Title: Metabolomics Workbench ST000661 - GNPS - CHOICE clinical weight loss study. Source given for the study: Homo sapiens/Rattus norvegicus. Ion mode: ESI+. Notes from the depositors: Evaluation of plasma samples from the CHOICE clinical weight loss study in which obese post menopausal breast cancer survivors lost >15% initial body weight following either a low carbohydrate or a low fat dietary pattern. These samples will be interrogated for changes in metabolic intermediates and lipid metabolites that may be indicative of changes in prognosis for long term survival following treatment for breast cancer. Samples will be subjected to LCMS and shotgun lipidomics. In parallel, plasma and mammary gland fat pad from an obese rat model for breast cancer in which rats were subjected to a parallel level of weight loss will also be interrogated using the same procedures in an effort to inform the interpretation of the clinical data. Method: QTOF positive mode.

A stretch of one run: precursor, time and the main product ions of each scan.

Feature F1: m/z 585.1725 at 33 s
   peak_mz     height
---------------------
   585.176        999
   583.352         67
   567.164        113
   567.059         61
   525.030         28
   427.015         38
   423.095         59
   381.088        110
   355.071         70
   195.041         29

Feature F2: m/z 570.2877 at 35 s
   peak_mz     height
---------------------
   570.287        660
   376.259         21
   195.035        999
   134.978         25
   116.968        161

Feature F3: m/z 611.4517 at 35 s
   peak_mz     height
---------------------
   611.451        999
   376.258        618
   219.173        357
   203.141         16

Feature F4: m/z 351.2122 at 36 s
   peak_mz     height
---------------------
   351.214        999
   307.224        129
   209.084         71
   195.041         17

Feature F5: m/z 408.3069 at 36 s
   peak_mz     height
---------------------
   408.312        663
   377.263        262
   373.273        442
   355.262        999
   348.160        168
   337.253        569
   319.245        129
   307.085        252
   281.109        121
   263.094        570

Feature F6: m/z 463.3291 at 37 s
   peak_mz     height
---------------------
   463.328        999
   444.986         81
   384.977         38
   376.257        831
   292.191         99
   195.035        229
   126.051         43
    88.077         54

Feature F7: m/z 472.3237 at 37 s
   peak_mz     height
---------------------
   472.330        163
   455.341        346
   449.255        238
   437.330        470
   431.245        999
   419.312        204
   412.033        203
   307.219        175
   293.250        278
    97.079        246

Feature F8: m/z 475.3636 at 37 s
   peak_mz     height
---------------------
   475.362        999
   439.249         31
   415.272         27
   415.208        297
   376.260        578
   355.050         35
   307.200         26
   195.040         42
   100.113         62
    99.091         26

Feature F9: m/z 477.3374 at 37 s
   peak_mz     height
---------------------
   378.263        122
   377.260         97
   376.257        999
   195.036         79
   193.098         35
   102.130         95

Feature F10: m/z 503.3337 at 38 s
   peak_mz     height
---------------------
   485.337        895
   444.010        571
   383.972        265
   376.267        394
   339.977        999
   309.122        179
   253.095        108
   217.016        150
   195.040        473

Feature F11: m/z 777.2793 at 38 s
   peak_mz     height
---------------------
   777.279        257
   583.254        999
   398.241        369
   297.127         67

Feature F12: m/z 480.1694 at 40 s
   peak_mz     height
---------------------
   480.171        160
   463.162         49
   409.313         25
   407.100         47
   398.239         36
   286.147        213
   201.054         41
   195.035        999
   134.979         40
   116.968        195

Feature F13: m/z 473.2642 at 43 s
   peak_mz     height
---------------------
   473.264        999
   432.179        110
   413.089         48
   390.976         24
   279.090        102
   279.022         26
   266.946         25
   195.034        171
   116.971         18
    59.064        294

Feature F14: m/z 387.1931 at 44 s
   peak_mz     height
---------------------
   387.193        757
   331.130        999
   327.080         20
   275.068        109
   231.076         42
   227.047         24
   195.034         35
   175.015        383

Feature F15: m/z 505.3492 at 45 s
   peak_mz     height
---------------------
   505.350        999
   444.996         16
   319.228         14
   289.178         39
   232.984         35
   195.032         86
   130.160         44
    59.063        102

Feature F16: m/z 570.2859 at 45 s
   peak_mz     height
---------------------
   570.287        681
   376.256         24
   195.035        999
   134.978         24
   116.968        145

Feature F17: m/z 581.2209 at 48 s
   peak_mz     height
---------------------
   581.223        621
   295.107         28
   195.036        999
   134.979         21
   116.968        126

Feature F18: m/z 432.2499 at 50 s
   peak_mz     height
---------------------
   432.248        768
   391.165        471
   390.981        203
   390.966        254
   387.194        999
   331.132        659
   238.087        452
   237.087        235
   196.039        207
   195.036        489

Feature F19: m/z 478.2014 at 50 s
   peak_mz     height
---------------------
   478.194        999
   461.206         85
   461.182        659
   460.218        170
   460.185        265
   450.204        108
   405.118        102
   372.164         68
   299.136         61
   297.118        160

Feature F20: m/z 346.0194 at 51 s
   peak_mz     height
---------------------
   346.021        999
   302.032        182
   285.996         37
   284.016        172
   258.062         94
   256.029         47
   214.052         96
   196.045         46
   172.990         57
   154.995         36

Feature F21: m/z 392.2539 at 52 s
   peak_mz     height
---------------------
   392.252        999
   374.249        539
   308.195        371
   224.138        141
   195.034        236
   150.024         58
   135.080         55
   116.969         34
    57.072         47

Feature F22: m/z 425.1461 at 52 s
   peak_mz     height
---------------------
   425.149        999
   259.018        127
   196.038        148

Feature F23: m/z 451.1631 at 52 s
   peak_mz     height
---------------------
   451.166        999
   433.181         59
   433.156         70
   395.101        166
   390.970        158
   387.196        108
   377.095        128
   331.130        152
   175.012        110
   165.026         70

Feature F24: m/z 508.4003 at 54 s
   peak_mz     height
---------------------
   508.406        149
   473.362        999
   455.347        566
   452.177        611
   449.149        421
   393.096        263
   379.270        172
   332.144        121
   329.252        160
   223.172        165

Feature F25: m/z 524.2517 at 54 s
   peak_mz     height
---------------------
   524.255        104
   507.225         41
   451.163        999
   433.155        100
   395.103        152
   387.192         72
   377.088         58
   331.131        147
   175.017         45

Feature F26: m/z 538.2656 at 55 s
   peak_mz     height
---------------------
   538.260        999
   493.205        674
   478.280        159
   451.161        502
   395.098        410
   331.136        138
   331.123        155
   281.055        305
   195.034        263
   116.966        164

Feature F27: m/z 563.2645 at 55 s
   peak_mz     height
---------------------
   563.265        302
   545.226         35
   503.111         45
   371.053         48
   369.034        138
   195.036        999
   116.987         27
   116.968        163
    59.063         59

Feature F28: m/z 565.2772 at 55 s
   peak_mz     height
---------------------
   565.279        275
   509.217         49
   371.054        999
   353.042         31
   329.005        130
   310.996         42
   268.947         26
   195.035        260
   116.969         46
    59.065         26

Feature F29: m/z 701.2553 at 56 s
   peak_mz     height
---------------------
   701.255        999
   645.191        147
   451.166        102
   195.036        664
   134.980         24
   116.969         70

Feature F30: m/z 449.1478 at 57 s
   peak_mz     height
---------------------
   449.147        598
   431.347         41
   431.038         30
   431.019         44
   393.086        999
   337.025        536
   255.000         78
   195.035         27
   175.016         43
   116.970         34
